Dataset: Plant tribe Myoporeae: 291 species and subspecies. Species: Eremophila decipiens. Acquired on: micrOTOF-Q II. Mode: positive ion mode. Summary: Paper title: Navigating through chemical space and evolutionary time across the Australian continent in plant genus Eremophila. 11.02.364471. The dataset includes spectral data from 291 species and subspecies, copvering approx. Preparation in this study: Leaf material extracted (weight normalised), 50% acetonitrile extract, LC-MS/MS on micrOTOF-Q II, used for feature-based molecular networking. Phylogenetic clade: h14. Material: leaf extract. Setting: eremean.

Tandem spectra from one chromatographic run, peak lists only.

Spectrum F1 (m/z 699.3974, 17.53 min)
257.1195, 39
275.1267, 58
313.1844, 121
331.1895, 1000
332.1948, 196
333.2009, 137
334.2035, 42
349.2014, 386
350.2043, 102
351.2100, 33

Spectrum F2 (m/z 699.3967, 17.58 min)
275.1255, 71
313.1811, 160
314.1847, 32
331.1886, 1000
332.1929, 245
333.2018, 131
349.2011, 346
350.2021, 93
351.2223, 63

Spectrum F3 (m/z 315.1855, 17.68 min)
67.0543, 245
69.0682, 55
81.0740, 53
105.0677, 53
107.0836, 73
109.1001, 1000
110.1042, 88
111.1160, 52
133.0610, 59
147.1262, 50
159.0844, 102
159.1158, 67
189.0880, 74
205.1228, 77
207.1010, 227
207.1349, 87
217.1018, 60
231.0975, 122
275.1851, 54

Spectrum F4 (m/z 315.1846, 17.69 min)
67.0535, 189
69.0677, 54
79.0575, 38
81.0686, 75
83.0097, 45
103.0533, 43
109.1018, 1000
110.1048, 171
129.0662, 37
147.0830, 33
161.0986, 69
173.0902, 57
177.0516, 36
189.0892, 92
191.0713, 66
198.1104, 43
205.0860, 83
207.1057, 115
208.1067, 74
208.1436, 60
219.0995, 45
231.1049, 93

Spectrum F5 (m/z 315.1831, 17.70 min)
67.0550, 177
81.0723, 66
109.1014, 1000
110.1068, 74
161.0956, 35
189.0927, 48
203.0985, 30
207.1015, 163
231.1036, 69

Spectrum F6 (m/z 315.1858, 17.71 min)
67.0540, 168
69.0688, 48
81.0702, 43
109.1012, 1000
110.1045, 104
189.0907, 68
207.1060, 113
231.1040, 38

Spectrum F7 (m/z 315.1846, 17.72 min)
67.0539, 129
81.0703, 53
109.1009, 1000
110.1039, 102
161.0973, 37
189.0927, 53
207.1004, 114
231.0984, 62

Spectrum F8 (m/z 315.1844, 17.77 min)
67.0538, 153
81.0695, 65
109.1010, 1000
110.1049, 75
189.0929, 63
207.1014, 112
231.1006, 65

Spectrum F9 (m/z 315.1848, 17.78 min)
67.0536, 178
81.0689, 53
109.1011, 1000
110.1046, 70
189.0966, 38
207.0997, 137
231.1016, 51

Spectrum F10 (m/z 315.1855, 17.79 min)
67.0545, 155
81.0689, 62
109.1011, 1000
110.1038, 82
189.0948, 31
207.1000, 161
231.1039, 55

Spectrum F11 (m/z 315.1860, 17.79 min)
67.0535, 163
81.0700, 65
109.1010, 1000
110.1054, 82
189.0901, 64
207.1015, 144
231.1035, 41

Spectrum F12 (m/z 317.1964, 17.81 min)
67.0555, 108
81.0694, 79
109.1007, 1000
110.1044, 203
161.0949, 35
189.0894, 77
207.0978, 172
208.1044, 37
231.0998, 46

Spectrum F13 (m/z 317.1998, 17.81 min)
67.0526, 178
81.0697, 82
109.1010, 1000
110.1044, 196
189.0935, 91
205.0870, 31
207.1037, 148
208.1021, 56
231.1040, 60
232.1046, 42

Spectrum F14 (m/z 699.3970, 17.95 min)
203.0820, 62
275.1219, 48
313.1788, 226
313.2679, 37
315.1936, 35
331.1906, 1000
331.3151, 49
332.1946, 264
333.2074, 205
349.1967, 467
350.2053, 170
351.2019, 33

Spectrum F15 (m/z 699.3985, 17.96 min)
221.0839, 33
275.1284, 44
313.1751, 158
331.1900, 1000
332.1901, 171
333.2079, 138
334.2050, 42
334.2451, 37
349.2039, 365
350.2037, 105
351.2167, 46

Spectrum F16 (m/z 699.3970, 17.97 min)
181.0536, 38
255.1640, 31
257.1089, 37
275.1268, 55
313.1732, 196
314.1804, 50
331.1878, 1000
332.1902, 151
333.1956, 155
349.2006, 575
350.2121, 133
351.2172, 96

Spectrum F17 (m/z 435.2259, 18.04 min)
203.0710, 160
205.0834, 78
217.0848, 131
221.0806, 728
222.0804, 85
231.1019, 77
245.0844, 153
259.1271, 148
259.1687, 179
263.0905, 663
264.0923, 119
273.1820, 89
315.1973, 932
316.1964, 332
333.2031, 412
334.2055, 86
357.2091, 1000
358.2080, 259
375.2122, 320
376.2193, 155
417.2250, 414
418.2320, 185

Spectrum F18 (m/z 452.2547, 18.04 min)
83.1067, 54
205.0848, 64
207.0651, 53
217.0896, 80
221.0792, 399
222.0852, 86
231.1246, 68
245.1122, 87
259.1283, 90
263.0905, 292
297.1882, 66
315.1930, 770
316.2006, 162
333.2049, 301
357.2068, 806
358.2052, 170
375.2163, 614
376.2186, 100
376.2478, 106
417.2282, 1000
418.2296, 369
435.2445, 76

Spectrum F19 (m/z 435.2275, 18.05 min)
203.0726, 114
221.0821, 503
222.0845, 85
231.0989, 69
245.0828, 136
245.1534, 129
259.1333, 125
263.0915, 446
264.0980, 79
273.1805, 70
287.1992, 53
297.1896, 53
315.1944, 1000
316.1977, 233
333.2064, 401
334.2082, 89
357.2057, 756
358.2058, 173
375.2126, 372
376.2180, 107
417.2269, 283
418.2266, 92

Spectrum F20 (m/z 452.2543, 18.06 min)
203.0707, 63
221.0804, 498
231.0858, 67
245.1152, 58
245.1560, 54
259.1380, 105
263.0919, 548
264.0858, 57
315.1949, 828
316.1953, 178
333.2081, 280
334.2162, 71
357.2083, 850
358.2072, 187
359.2070, 62
375.2172, 610
376.2164, 128
417.2271, 1000
418.2356, 169
419.2224, 64
435.2403, 114
435.2921, 54

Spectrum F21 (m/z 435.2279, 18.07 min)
203.0695, 99
207.0654, 60
221.0814, 587
222.0839, 76
231.0997, 98
245.0842, 136
245.1105, 126
245.1550, 54
259.1327, 165
263.0924, 442
264.0935, 66
273.1819, 69
315.1957, 1000
316.1964, 265
333.2034, 335
334.2139, 93
357.2045, 896
358.2048, 205
375.2160, 369
376.2223, 84
417.2244, 350
418.2249, 135

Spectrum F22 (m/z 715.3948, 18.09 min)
123.1169, 66
127.1101, 106
206.0471, 78
207.0689, 113
221.0771, 121
249.1202, 61
261.1170, 66
263.1057, 56
319.1956, 132
320.1913, 65
329.1763, 740
330.1777, 129
331.1881, 65
333.2062, 343
334.2039, 100
335.1812, 79
347.1835, 1000
347.2485, 236
348.1847, 268
349.1876, 106
351.2142, 131
352.2170, 67

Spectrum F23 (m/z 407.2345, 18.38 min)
163.0425, 85
181.0459, 91
203.0697, 448
204.0749, 100
207.0681, 155
217.0820, 193
221.0824, 1000
222.0813, 96
231.0939, 139
235.0916, 76
245.1419, 137
249.1091, 86
259.1346, 122
259.1621, 122
287.1959, 121
315.1904, 733
316.1971, 189
333.2028, 479
333.2560, 95
334.2020, 183
335.2284, 71
389.2555, 89

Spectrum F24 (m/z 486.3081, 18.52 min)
69.0692, 122
81.0702, 124
93.0643, 79
135.1262, 129
137.1321, 223
139.1138, 145
149.1333, 88
157.1217, 96
167.1414, 174
271.1189, 83
283.1302, 268
285.1389, 130
293.1584, 94
295.1703, 1000
296.1745, 200
297.1818, 87
323.1638, 92
433.2721, 348
433.3390, 125
434.2784, 208
451.2929, 263
469.3017, 91

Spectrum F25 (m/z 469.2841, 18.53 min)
69.0681, 193
95.0857, 144
109.1209, 89
111.1184, 129
123.1157, 135
137.1288, 116
139.1162, 131
149.1287, 191
213.0530, 102
225.1014, 150
271.0967, 126
277.1544, 81
283.1298, 385
284.1393, 82
285.1470, 138
293.1551, 160
295.1684, 1000
296.1723, 202
297.1519, 170
311.1756, 111
433.2677, 94
451.3182, 107

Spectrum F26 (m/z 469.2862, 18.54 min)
69.0691, 223
81.0717, 65
107.0878, 61
109.1002, 77
111.1140, 115
137.1279, 171
139.1095, 134
149.1320, 182
167.1439, 109
225.0889, 104
257.1147, 65
271.0948, 152
283.1337, 334
284.1344, 88
285.1448, 204
295.1656, 1000
296.1719, 209
297.1576, 124
311.1571, 140
312.1705, 70
433.2701, 70
451.2837, 101

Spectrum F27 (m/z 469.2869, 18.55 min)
69.0705, 160
81.0677, 147
83.0840, 125
95.0850, 94
107.0842, 99
109.0979, 112
111.1144, 134
139.1076, 177
149.1344, 145
167.1415, 109
225.0792, 94
271.1052, 189
283.1336, 366
284.1401, 156
285.1440, 106
293.1513, 93
295.1702, 1000
296.1717, 215
297.1530, 126
339.1980, 99
415.2567, 137
433.2594, 101

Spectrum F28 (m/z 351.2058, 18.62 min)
107.1047, 60
137.0589, 69
163.0418, 157
163.0782, 94
165.0506, 143
167.0351, 66
177.0974, 63
181.0491, 195
189.0569, 203
203.0699, 1000
204.0722, 177
205.1615, 71
209.0633, 87
217.0813, 110
221.0817, 760
222.0847, 110
231.1085, 57
235.0926, 122
315.1946, 204
316.1994, 136
317.2267, 82
333.2054, 179

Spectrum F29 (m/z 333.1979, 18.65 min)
69.0682, 52
93.0672, 73
133.0801, 61
137.0747, 88
161.0597, 71
163.0368, 124
175.0505, 60
177.0927, 65
189.0572, 192
203.0697, 1000
204.0691, 81
205.0858, 61
207.0635, 83
217.0902, 73
221.0807, 212
231.1000, 57
235.0967, 67
255.1626, 55
259.1353, 54
315.1968, 106
316.1069, 54
316.1855, 57

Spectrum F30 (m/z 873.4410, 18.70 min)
189.0562, 47
191.0709, 302
192.0725, 55
205.0860, 107
259.1355, 50
297.1891, 47
315.1948, 1000
316.1966, 201
419.2199, 34
